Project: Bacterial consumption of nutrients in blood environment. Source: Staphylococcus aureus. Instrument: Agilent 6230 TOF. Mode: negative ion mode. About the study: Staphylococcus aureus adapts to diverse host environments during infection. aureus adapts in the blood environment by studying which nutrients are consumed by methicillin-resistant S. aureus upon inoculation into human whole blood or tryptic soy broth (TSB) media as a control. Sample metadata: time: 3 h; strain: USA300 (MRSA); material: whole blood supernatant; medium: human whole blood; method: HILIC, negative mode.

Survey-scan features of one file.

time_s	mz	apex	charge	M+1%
79	353.072	4.1e4	-	-
80	173.011	1.5e5	-	-
80	202.039	7.5e4	-	-
80	163.023	4.1e4	-	-
80	232.049	3.9e4	-	-
80	417.145	3.9e4	-	-
81	135.028	6.5e5	1	7
81	311.066	1.2e5	1	15
81	366.051	8.0e4	-	-
81	320.062	6.8e4	-	-
81	218.065	5.4e4	-	-
81	483.243	5.3e4	-	-
81	319.060	5.1e4	-	-
81	248.073	4.5e4	-	-
81	499.203	4.3e4	1	33
81	226.021	4.3e4	-	-
81	432.143	3.9e4	-	-
82	128.034	2.0e6	1	7
82	164.010	1.8e6	-	-
82	175.024	8.2e5	1	8
82	166.009	6.2e5	-	-
82	257.076	6.1e5	1	13
82	277.094	4.3e5	1	18
82	356.145	1.7e5	-	-
82	370.160	1.5e5	1	21
82	376.162	1.5e5	-	-
82	149.041	1.3e5	-	-
82	241.117	1.3e5	1	16
82	234.059	1.2e5	-	-
82	469.229	1.2e5	1	24
82	958.971	9.7e4	-	-
82	377.158	7.5e4	-	-
82	174.037	6.5e4	-	-
82	378.158	6.4e4	-	-
82	242.027	6.3e4	-	-
82	403.135	6.1e4	-	-
82	222.789	5.6e4	-	-
82	275.088	5.0e4	1	30
82	224.787	3.9e4	-	-
83	211.001	3.2e5	-	-
